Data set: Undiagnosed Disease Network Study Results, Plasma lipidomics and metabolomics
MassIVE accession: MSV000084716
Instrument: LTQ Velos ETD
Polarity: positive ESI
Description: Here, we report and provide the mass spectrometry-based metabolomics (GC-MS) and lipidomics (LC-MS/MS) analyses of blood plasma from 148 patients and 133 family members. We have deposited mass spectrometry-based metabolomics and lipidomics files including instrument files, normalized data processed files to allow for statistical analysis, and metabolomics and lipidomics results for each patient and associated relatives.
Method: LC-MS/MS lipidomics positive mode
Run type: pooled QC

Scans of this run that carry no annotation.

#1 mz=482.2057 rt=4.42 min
351.2619 <3.44%>
352.2979 <3.37%>
367.2988 <3.47%>
381.2854 <3.19%>
393.2891 <3.32%>
419.2445 <4.50%>
420.0477 <3.18%>
421.1863 <6.56%>
422.4217 <5.38%>
423.3820 <3.52%>
436.4584 <3.02%>
446.3467 <3.81%>
447.2671 <3.27%>
463.3319 <9.32%>
464.3921 <23.33%>
465.2621 <100.00%>

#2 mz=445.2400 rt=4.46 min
286.9651 <5.73%>
313.2201 <8.92%>
325.2643 <8.54%>
339.2733 <5.88%>
357.2413 <8.41%>
369.3770 <6.22%>
381.2732 <6.75%>
385.3181 <22.06%>
387.3108 <10.61%>
389.1598 <8.60%>
399.3115 <13.44%>
401.3439 <7.95%>
409.3099 <16.81%>
410.2495 <9.67%>
427.2329 <100.00%>
428.3241 <64.83%>
429.1749 <31.39%>
436.8680 <25.49%>

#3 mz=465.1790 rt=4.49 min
331.1229 <3.42%>
387.1734 <66.60%>
409.0914 <29.98%>
433.1368 <100.00%>

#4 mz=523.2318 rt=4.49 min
267.0178 <4.79%>
307.0031 <4.05%>
309.2133 <3.79%>
349.1640 <3.41%>
351.3809 <4.13%>
393.2421 <4.77%>
421.3415 <3.12%>
435.3085 <5.14%>
463.2066 <15.08%>
464.5367 <9.85%>
465.1786 <100.00%>
504.4962 <7.53%>
505.4223 <11.33%>
506.2404 <3.10%>

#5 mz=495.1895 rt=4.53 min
369.1947 <10.99%>
439.1342 <100.00%>

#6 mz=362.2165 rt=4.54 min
97.0202 <17.36%>
99.0121 <24.52%>
101.1101 <10.41%>
111.0860 <8.90%>
113.0561 <20.86%>
115.0617 <9.96%>
123.1283 <10.84%>
157.0139 <16.59%>
181.1565 <4.35%>
215.1453 <4.75%>
232.0970 <4.56%>
287.1848 <3.98%>
302.1053 <5.48%>
317.2276 <4.40%>
326.2591 <5.07%>
327.1515 <7.14%>
344.3950 <25.58%>
345.1518 <100.00%>

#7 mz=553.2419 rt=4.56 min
237.1427 <3.99%>
267.1595 <3.68%>
281.1820 <3.56%>
307.2203 <3.49%>
309.2006 <5.76%>
323.1787 <3.48%>
365.2357 <4.46%>
367.2816 <3.32%>
423.3304 <11.09%>
439.3199 <3.38%>
465.2967 <10.53%>
466.3259 <4.06%>
493.2725 <7.76%>
495.1888 <100.00%>
507.2175 <3.55%>
534.3622 <3.24%>
535.3834 <17.53%>
544.1751 <4.02%>

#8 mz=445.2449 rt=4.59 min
123.0945 <7.49%>
223.2665 <8.99%>
225.1679 <6.36%>
226.9507 <6.39%>
240.1900 <6.80%>
255.2173 <6.93%>
313.0564 <14.15%>
357.2263 <13.22%>
385.2119 <22.95%>
387.2735 <9.57%>
399.2837 <12.98%>
409.3306 <8.83%>
413.2716 <7.56%>
426.6673 <13.92%>
427.3418 <100.00%>
428.3305 <56.52%>
429.1832 <27.45%>
436.8770 <13.77%>

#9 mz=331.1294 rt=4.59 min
83.0611 <9.57%>
101.1313 <4.32%>
175.0374 <64.10%>
181.0602 <7.49%>
227.0436 <9.08%>
231.0952 <39.07%>
275.0953 <100.00%>
313.2025 <13.20%>

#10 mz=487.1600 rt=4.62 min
357.2054 <3.25%>
375.2094 <9.84%>
427.2730 <4.15%>
431.2030 <100.00%>
451.3931 <3.21%>
469.2752 <18.17%>
470.2911 <9.81%>
478.0990 <5.73%>
478.8726 <3.72%>

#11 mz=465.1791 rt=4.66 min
331.2588 <3.50%>
377.2217 <3.30%>
387.2175 <64.70%>
405.2995 <5.22%>
409.1357 <52.15%>
433.1828 <100.00%>
433.8540 <3.51%>
446.4335 <3.57%>
447.3462 <18.10%>

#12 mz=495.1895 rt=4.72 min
195.0530 <4.22%>
369.1581 <7.32%>
439.1545 <100.00%>
477.2901 <6.37%>

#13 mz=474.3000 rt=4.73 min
113.0274 <4.25%>
123.0750 <7.64%>
157.1613 <4.25%>
169.0849 <7.21%>
255.0846 <5.08%>
344.3319 <5.14%>
387.1652 <10.63%>
397.3383 <9.25%>
411.2733 <6.95%>
414.2706 <4.71%>
423.2878 <4.30%>
429.2740 <5.81%>
438.3608 <5.00%>
439.2260 <34.55%>
455.3148 <13.67%>
456.3471 <20.89%>
457.2118 <100.00%>
465.6504 <6.73%>

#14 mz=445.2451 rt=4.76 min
183.1322 <8.60%>
211.0141 <8.69%>
239.1146 <8.21%>
295.3481 <9.26%>
299.2288 <11.70%>
313.1881 <14.36%>
325.1368 <8.30%>
345.2143 <8.83%>
357.2784 <9.95%>
382.9449 <9.66%>
385.2088 <15.06%>
399.4737 <14.37%>
409.4775 <8.25%>
426.6998 <12.26%>
427.4463 <86.44%>
428.2145 <100.00%>
429.1234 <34.72%>
436.9252 <22.23%>

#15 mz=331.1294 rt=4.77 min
101.1410 <4.33%>
175.0050 <67.87%>
181.1407 <6.84%>
227.0891 <8.26%>
231.0903 <43.72%>
275.0722 <100.00%>
313.1812 <12.11%>
314.2447 <8.01%>

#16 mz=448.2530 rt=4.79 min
97.0460 <16.11%>
99.0481 <19.32%>
113.0432 <19.11%>
115.0608 <22.29%>
123.1211 <15.75%>
141.0117 <14.23%>
157.0882 <16.07%>
169.0827 <35.48%>
318.1508 <49.83%>
353.1699 <16.46%>
354.1861 <18.11%>
355.6958 <43.63%>
391.1751 <26.54%>
392.1456 <26.86%>
413.2869 <34.32%>
429.3328 <15.29%>
430.2575 <38.39%>
431.1988 <100.00%>

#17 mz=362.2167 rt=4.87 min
97.1038 <17.34%>
99.0445 <25.90%>
100.9969 <13.37%>
111.0222 <10.47%>
113.0319 <18.26%>
123.1157 <6.59%>
131.0690 <5.34%>
157.1156 <17.30%>
181.1317 <5.41%>
270.1776 <8.86%>
302.2361 <8.24%>
303.1929 <7.18%>
326.2869 <5.00%>
327.2209 <9.17%>
343.2368 <4.77%>
344.3557 <32.64%>
345.1400 <100.00%>
362.2131 <81.68%>

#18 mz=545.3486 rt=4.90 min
211.2457 <10.35%>
283.2302 <12.72%>
341.1588 <14.75%>
355.1559 <11.27%>
357.3369 <10.62%>
385.2450 <10.22%>
397.3416 <10.66%>
415.3484 <37.77%>
457.2724 <17.41%>
478.3314 <52.58%>
485.2800 <35.31%>
487.2820 <29.05%>
501.3526 <13.06%>
510.2963 <40.15%>
526.7830 <21.26%>
527.4256 <100.00%>
528.3698 <96.09%>
536.5749 <10.25%>

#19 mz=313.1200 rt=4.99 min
83.0567 <49.26%>
171.1133 <7.97%>
175.0773 <23.61%>
181.0902 <11.29%>
183.1704 <8.39%>
185.1350 <8.89%>
207.2080 <8.01%>
212.9683 <6.84%>
225.1855 <16.38%>
227.1107 <7.98%>
239.1778 <7.78%>
253.2441 <16.22%>
255.1789 <9.69%>
257.0657 <100.00%>
267.2591 <27.63%>
271.1829 <6.70%>
277.2722 <9.86%>
295.1766 <79.40%>

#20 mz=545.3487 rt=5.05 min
229.2886 <11.04%>
355.2420 <10.23%>
415.2720 <32.26%>
444.6964 <10.46%>
447.2205 <12.70%>
457.3198 <17.88%>
468.1913 <11.40%>
471.2417 <10.46%>
478.3164 <45.86%>
482.4457 <12.77%>
485.2825 <20.78%>
487.3741 <21.04%>
488.4271 <23.04%>
509.4482 <20.10%>
510.3101 <23.42%>
526.4598 <20.78%>
527.3889 <100.00%>
528.3765 <71.93%>

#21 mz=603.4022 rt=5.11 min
510.0724 <3.59%>
545.3816 <100.00%>
585.3750 <10.54%>
586.4370 <6.12%>

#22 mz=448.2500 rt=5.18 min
99.0655 <6.96%>
109.1338 <7.00%>
111.1035 <6.20%>
113.1123 <6.49%>
123.1387 <6.41%>
141.1809 <7.31%>
157.1954 <11.57%>
169.1528 <16.78%>
318.2502 <22.97%>
355.7626 <83.54%>
371.2019 <7.49%>
393.1080 <100.00%>
403.3630 <6.99%>
412.7008 <6.74%>
413.3369 <11.16%>
429.3836 <7.42%>
430.3966 <24.69%>
431.2203 <55.22%>

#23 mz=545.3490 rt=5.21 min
300.0288 <18.62%>
415.3474 <18.20%>
445.1838 <17.73%>
457.2904 <18.84%>
463.1053 <14.56%>
478.2566 <30.48%>
485.2689 <26.10%>
486.7397 <17.54%>
487.4184 <18.61%>
489.1906 <15.24%>
492.1656 <16.22%>
502.7837 <20.29%>
509.2655 <23.53%>
510.3477 <31.26%>
526.6688 <34.87%>
527.3961 <100.00%>
528.3055 <83.26%>
536.4365 <49.71%>

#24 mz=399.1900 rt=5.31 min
199.0726 <16.99%>
287.0675 <10.60%>
299.1613 <6.54%>
343.1298 <100.00%>
399.1949 <10.93%>

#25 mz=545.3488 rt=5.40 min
265.1425 <7.47%>
300.1440 <6.78%>
303.0233 <6.32%>
357.1111 <5.45%>
410.3547 <5.79%>
415.0925 <7.75%>
444.8549 <9.09%>
457.2974 <6.98%>
463.3742 <5.98%>
478.4011 <100.00%>
487.3413 <12.03%>
494.3610 <6.17%>
508.3532 <7.81%>
510.2852 <11.90%>
527.2617 <52.96%>
528.2903 <48.91%>
536.2490 <49.25%>
536.9780 <22.97%>

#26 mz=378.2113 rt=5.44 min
85.1020 <10.49%>
101.0853 <29.69%>
111.1498 <29.74%>
113.0478 <38.25%>
115.0554 <51.94%>
123.0958 <31.38%>
137.1132 <11.44%>
141.1644 <27.06%>
153.0749 <11.57%>
155.1503 <9.59%>
157.1099 <37.14%>
219.1294 <9.60%>
231.0373 <18.18%>
248.1027 <40.70%>
290.1413 <9.12%>
318.2558 <14.14%>
360.2772 <100.00%>
361.2575 <69.20%>

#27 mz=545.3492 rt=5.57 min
137.0634 <5.59%>
272.3149 <100.00%>
273.3415 <73.54%>
274.2805 <12.34%>
355.1688 <4.63%>
415.3426 <10.58%>
431.4736 <6.18%>
469.5721 <5.09%>
473.3820 <4.41%>
478.3242 <7.31%>
483.2784 <6.58%>
485.3795 <7.98%>
487.4037 <11.92%>
499.3301 <4.86%>
509.3672 <5.18%>
510.3118 <7.67%>
527.2869 <23.66%>
528.3315 <15.99%>

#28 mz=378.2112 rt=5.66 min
97.0489 <32.45%>
98.9752 <57.73%>
101.0620 <34.29%>
111.1081 <18.45%>
113.1053 <27.70%>
115.0839 <57.03%>
123.0633 <25.59%>
141.1215 <30.51%>
157.0977 <51.32%>
248.1750 <23.53%>
290.2526 <15.45%>
318.2132 <18.94%>
321.3958 <12.91%>
322.1779 <16.33%>
342.0851 <14.00%>
343.2343 <18.23%>
360.1672 <100.00%>
361.2308 <89.41%>

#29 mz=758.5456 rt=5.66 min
100.0753 <4.81%>
184.0732 <18.17%>
272.2582 <100.00%>

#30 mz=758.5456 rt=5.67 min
272.2467 <100.00%>

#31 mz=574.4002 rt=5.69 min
297.2248 <6.41%>
401.2488 <8.29%>
439.2148 <5.42%>
444.2869 <9.10%>
453.0512 <5.64%>
480.6877 <8.77%>
497.3794 <7.77%>
514.3602 <10.77%>
520.5684 <7.82%>
521.4373 <6.98%>
524.7805 <9.93%>
538.3011 <8.26%>
539.3007 <39.01%>
555.5983 <16.70%>
556.4315 <61.43%>
557.3358 <100.00%>
565.9737 <5.08%>
574.4058 <54.15%>

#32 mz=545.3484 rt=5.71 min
239.2153 <9.09%>
252.1934 <7.53%>
269.2651 <5.67%>
272.2608 <100.00%>
421.2556 <10.06%>
444.2357 <14.55%>
444.9536 <19.64%>
459.2427 <9.02%>
471.2292 <6.37%>
472.6909 <4.90%>
485.5791 <5.92%>
499.2823 <5.73%>
509.1022 <7.60%>
510.2601 <12.40%>
526.4322 <8.32%>
527.3726 <35.42%>
528.3428 <28.93%>
536.4893 <8.94%>

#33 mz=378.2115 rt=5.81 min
98.9892 <54.07%>
101.0831 <30.81%>
113.1485 <35.97%>
115.1236 <47.22%>
123.1063 <40.93%>
137.0890 <17.20%>
139.1572 <11.64%>
141.1763 <32.60%>
142.1352 <20.06%>
155.2024 <17.17%>
157.0212 <44.57%>
171.0709 <16.75%>
248.2296 <41.15%>
290.3264 <13.93%>
322.1588 <12.23%>
343.3111 <18.11%>
360.2470 <93.89%>
361.3082 <100.00%>

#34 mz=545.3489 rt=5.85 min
209.1141 <12.77%>
325.3098 <10.40%>
345.3241 <16.05%>
355.3112 <12.90%>
357.2352 <14.87%>
372.3434 <11.55%>
415.3010 <30.71%>
441.4050 <19.41%>
457.2621 <20.14%>
485.4759 <20.42%>
487.3833 <24.20%>
499.7350 <14.17%>
509.4815 <14.25%>
510.4103 <20.51%>
526.3807 <10.07%>
527.4461 <100.00%>
528.3853 <78.72%>
536.4271 <57.76%>

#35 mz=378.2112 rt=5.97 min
95.0679 <19.72%>
97.0846 <47.92%>
98.9742 <86.45%>
101.1387 <36.68%>
111.0826 <32.64%>
113.0369 <37.43%>
115.0671 <62.02%>
123.0613 <39.38%>
141.1750 <28.22%>
142.1078 <16.86%>
155.1501 <22.70%>
157.0932 <53.52%>
248.1144 <60.65%>
318.0762 <36.94%>
332.3050 <19.63%>
343.1527 <19.82%>
360.2449 <100.00%>
361.2056 <64.92%>

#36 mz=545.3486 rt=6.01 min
184.1686 <18.44%>
185.0559 <8.13%>
281.3272 <7.43%>
415.2989 <9.89%>
447.1472 <10.74%>
457.3759 <10.81%>
471.1904 <9.17%>
484.8659 <7.42%>
485.5486 <8.78%>
499.4723 <9.19%>
501.2476 <9.61%>
509.3511 <9.97%>
510.3085 <13.17%>
513.4069 <9.76%>
525.4948 <7.73%>
526.4155 <100.00%>
527.4147 <99.25%>
528.3251 <46.93%>

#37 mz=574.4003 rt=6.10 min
467.0570 <3.04%>
472.3961 <4.79%>
481.0480 <100.00%>
481.7870 <12.18%>
482.4263 <3.31%>
539.2549 <5.29%>
555.5118 <3.01%>
556.6013 <8.68%>
557.4660 <11.56%>
565.1024 <8.65%>
574.3920 <14.03%>

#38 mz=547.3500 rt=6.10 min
377.2088 <1.66%>
417.2556 <3.06%>
447.3731 <2.72%>
459.2531 <3.70%>
487.2773 <10.65%>
488.3157 <4.21%>
489.4099 <2.72%>
511.6064 <2.56%>
512.3596 <2.22%>
515.4312 <2.28%>
516.5750 <2.05%>
528.5468 <3.49%>
529.4409 <19.14%>
530.3135 <16.22%>
538.5164 <6.10%>
541.1371 <1.90%>
542.0761 <1.64%>
547.3455 <100.00%>

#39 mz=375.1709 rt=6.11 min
263.0466 <45.07%>
319.1091 <100.00%>
375.1716 <60.45%>

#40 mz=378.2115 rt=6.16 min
99.1176 <42.47%>
101.0733 <23.47%>
109.1454 <10.76%>
113.1054 <25.79%>
115.0715 <28.34%>
123.1412 <24.75%>
125.0775 <9.13%>
141.1265 <25.64%>
142.1838 <9.80%>
157.0420 <35.44%>
248.1494 <34.30%>
318.2661 <12.52%>
320.3291 <11.87%>
322.0984 <16.27%>
343.2422 <14.95%>
359.3947 <17.34%>
360.3088 <100.00%>
361.2640 <47.39%>

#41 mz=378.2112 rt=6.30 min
95.1267 <20.93%>
99.0471 <64.49%>
101.0365 <29.74%>
111.0273 <35.98%>
113.0159 <50.70%>
115.1400 <53.72%>
123.1429 <31.26%>
141.0663 <28.15%>
155.1341 <21.93%>
157.1161 <27.86%>
231.1603 <21.95%>
248.2218 <24.73%>
318.1464 <25.78%>
331.8302 <16.23%>
343.2121 <21.32%>
359.4002 <16.87%>
360.2847 <100.00%>
361.2738 <75.65%>

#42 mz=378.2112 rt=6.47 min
97.0792 <30.84%>
99.0594 <48.57%>
111.0358 <21.56%>
113.0468 <34.21%>
115.1528 <34.17%>
123.0565 <29.08%>
139.0578 <13.35%>
141.1480 <22.36%>
142.1298 <15.44%>
157.0668 <43.36%>
248.2127 <27.45%>
311.3347 <12.53%>
318.2430 <26.33%>
320.1392 <12.30%>
343.2824 <11.99%>
359.3719 <14.87%>
360.2987 <100.00%>
361.2168 <72.84%>

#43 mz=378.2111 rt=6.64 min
97.0024 <40.13%>
99.1335 <51.30%>
101.1129 <18.49%>
111.0542 <19.90%>
113.1143 <28.42%>
115.0457 <55.71%>
123.0617 <23.22%>
137.1160 <13.18%>
141.0858 <34.73%>
142.1386 <10.71%>
157.0752 <39.49%>
171.1590 <10.26%>
248.2511 <27.56%>
290.0453 <24.15%>
318.2557 <15.81%>
342.2551 <9.60%>
360.3203 <100.00%>
361.2498 <46.58%>

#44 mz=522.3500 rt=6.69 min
104.1067 <3.35%>
184.0730 <100.00%>
185.0766 <36.38%>
186.0774 <25.78%>

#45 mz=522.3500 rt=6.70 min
184.0689 <78.76%>
185.0759 <31.52%>
186.0721 <19.54%>
502.3841 <4.03%>
503.4204 <20.98%>
504.3906 <100.00%>

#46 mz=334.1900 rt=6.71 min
97.0954 <22.64%>
99.1147 <22.37%>
101.1019 <29.54%>
109.0712 <11.96%>
111.1522 <12.89%>
113.0659 <17.51%>
115.1546 <21.84%>
123.1306 <15.07%>
157.1614 <26.74%>
167.1477 <15.23%>
169.1204 <20.59%>
171.1947 <21.84%>
203.2455 <12.66%>
215.1197 <30.96%>
274.2445 <26.63%>
306.2961 <13.77%>
316.2688 <66.60%>
317.1486 <100.00%>

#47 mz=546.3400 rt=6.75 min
104.1066 <37.01%>
105.1099 <11.11%>
184.0730 <100.00%>
185.0766 <30.98%>
186.0775 <14.73%>
527.3323 <5.68%>
528.3339 <6.51%>
546.3436 <12.78%>

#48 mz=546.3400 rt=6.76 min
184.0829 <21.42%>
185.0743 <6.67%>
527.3928 <100.00%>
528.3748 <38.65%>
529.4194 <6.42%>

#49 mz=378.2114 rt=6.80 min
97.1215 <24.57%>
99.1039 <47.64%>
101.1123 <27.16%>
109.0998 <9.49%>
111.0491 <28.63%>
113.0456 <27.76%>
115.1319 <31.84%>
123.1672 <27.20%>
137.1079 <8.60%>
141.0922 <20.22%>
157.1510 <23.85%>
248.1659 <26.71%>
318.2421 <24.19%>
342.3203 <13.58%>
343.4080 <14.84%>
359.4153 <15.05%>
360.2934 <100.00%>
361.2261 <55.27%>

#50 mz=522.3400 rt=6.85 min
184.0554 <25.78%>
185.0717 <9.80%>
186.1415 <5.24%>
502.3694 <4.63%>
503.3735 <51.71%>
504.3409 <100.00%>

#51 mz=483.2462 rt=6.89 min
104.1067 <38.87%>
146.9816 <21.12%>
184.0731 <100.00%>
185.0768 <4.67%>
299.2578 <3.16%>
337.2732 <12.05%>
439.2219 <3.10%>
464.3128 <10.41%>
483.2477 <93.16%>

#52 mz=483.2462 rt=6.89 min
104.1426 <14.68%>
147.0076 <3.71%>
184.1157 <32.73%>
359.3167 <3.43%>
464.3894 <100.00%>
465.3694 <43.97%>

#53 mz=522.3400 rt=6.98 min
104.1066 <44.58%>
105.1098 <12.88%>
184.0730 <100.00%>
185.0767 <38.70%>
186.0774 <27.76%>
504.3347 <11.08%>
522.3446 <26.20%>

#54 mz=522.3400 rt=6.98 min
184.1225 <17.36%>
185.0784 <7.35%>
186.1095 <4.69%>
502.4193 <4.41%>
503.4245 <12.61%>
504.4097 <100.00%>

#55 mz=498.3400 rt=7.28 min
104.1066 <4.50%>
184.0730 <100.00%>
185.0766 <43.87%>
186.0773 <30.57%>
498.3451 <3.13%>

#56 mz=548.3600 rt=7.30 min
184.0667 <28.56%>
185.0624 <7.75%>
529.4652 <100.00%>
530.4267 <59.57%>

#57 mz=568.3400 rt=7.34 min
104.1067 <40.89%>
146.9816 <5.08%>
509.2626 <100.00%>
568.3364 <14.32%>

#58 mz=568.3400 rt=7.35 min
509.2750 <100.00%>
550.4041 <4.71%>
551.4052 <7.11%>

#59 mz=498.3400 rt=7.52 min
104.1066 <38.35%>
105.1099 <11.32%>
184.0730 <100.00%>
185.0766 <34.64%>
186.0773 <20.04%>
480.3335 <6.49%>
498.3448 <10.19%>

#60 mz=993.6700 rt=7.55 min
104.1066 <61.33%>
105.1099 <10.99%>
184.0730 <100.00%>
185.0766 <18.87%>
186.0773 <7.07%>
478.3287 <7.73%>
479.3314 <11.58%>
480.3343 <7.06%>
496.3393 <42.92%>
497.3424 <60.94%>
498.3445 <42.48%>

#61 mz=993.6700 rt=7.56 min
478.3408 <12.44%>
479.3519 <16.19%>
480.3604 <7.60%>
496.3948 <72.61%>
497.3500 <100.00%>
498.3154 <52.44%>
510.3635 <5.05%>
511.3575 <7.02%>
512.3461 <4.24%>
599.4869 <27.00%>
600.4694 <45.19%>
601.4183 <32.91%>

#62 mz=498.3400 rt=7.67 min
104.1066 <40.77%>
105.1098 <14.61%>
184.0729 <100.00%>
185.0765 <39.62%>
186.0773 <29.49%>
480.3347 <8.67%>
498.3444 <15.48%>

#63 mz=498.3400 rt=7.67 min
104.0761 <8.71%>
105.0976 <3.89%>
184.0761 <32.64%>
185.0621 <12.73%>
186.0787 <5.15%>
479.3587 <82.96%>
480.3536 <100.00%>

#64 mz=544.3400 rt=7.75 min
104.1066 <42.70%>
146.9816 <5.06%>
485.2631 <100.00%>
544.3365 <19.13%>

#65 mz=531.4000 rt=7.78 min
104.1066 <43.87%>
105.1099 <14.44%>
184.0730 <100.00%>
185.0766 <35.52%>
186.0773 <23.68%>
513.3940 <12.13%>
531.4028 <29.35%>

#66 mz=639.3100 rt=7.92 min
337.0223 <3.12%>
338.0264 <3.05%>
393.0855 <5.15%>
394.0886 <8.81%>
395.0910 <7.46%>
526.1828 <16.52%>
527.1852 <29.49%>
582.2448 <27.54%>
583.2479 <100.00%>
639.3101 <14.62%>

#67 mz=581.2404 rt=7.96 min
147.1169 <16.86%>
148.1201 <4.99%>
189.1636 <3.90%>
239.0468 <16.28%>
240.0501 <4.59%>
295.1091 <6.95%>
337.0234 <95.65%>
338.0268 <27.98%>
393.0860 <99.46%>
394.0893 <43.77%>
413.0553 <3.26%>
469.1177 <33.96%>
470.1208 <27.73%>
525.1802 <93.21%>
526.1835 <100.00%>
581.2424 <69.97%>

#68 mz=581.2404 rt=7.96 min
525.3128 <100.00%>
526.0873 <39.99%>

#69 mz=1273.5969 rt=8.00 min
525.2388 <10.24%>
581.2780 <36.82%>
637.3677 <100.00%>

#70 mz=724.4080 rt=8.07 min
393.2798 <18.32%>
438.1919 <16.27%>
451.4750 <13.69%>
520.3387 <14.63%>
535.4244 <22.79%>
561.3843 <14.33%>
593.3610 <23.34%>
597.4731 <19.48%>
642.5477 <14.57%>
666.4263 <15.90%>
671.2787 <13.53%>
675.5313 <13.43%>
680.1767 <22.98%>
689.5922 <24.00%>
705.5833 <42.70%>
706.5754 <62.82%>
707.5744 <100.00%>
715.7205 <45.95%>

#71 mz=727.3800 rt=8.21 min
369.1820 <9.39%>
557.2062 <3.46%>
613.2680 <32.89%>
669.3298 <100.00%>
727.3828 <45.39%>

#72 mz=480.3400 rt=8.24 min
104.1066 <12.74%>
124.9994 <0.62%>
155.0103 <0.65%>
181.0255 <3.15%>
184.0728 <3.34%>
240.0988 <5.96%>
308.2928 <0.95%>
339.2883 <14.58%>
480.3434 <100.00%>

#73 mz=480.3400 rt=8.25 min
104.0942 <4.48%>
240.0864 <4.32%>
339.2998 <25.53%>
419.4012 <3.32%>
461.7010 <9.09%>
462.3373 <100.00%>

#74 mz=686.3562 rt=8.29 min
431.1773 <7.13%>
468.2081 <3.01%>
504.4449 <3.68%>
556.3854 <4.80%>
571.5429 <4.48%>
609.4759 <3.24%>
610.6094 <4.22%>
625.5434 <3.32%>
626.4720 <7.24%>
627.4556 <10.64%>
628.4615 <5.23%>
651.4857 <11.01%>
667.8849 <7.19%>
668.7574 <17.80%>
669.4877 <100.00%>
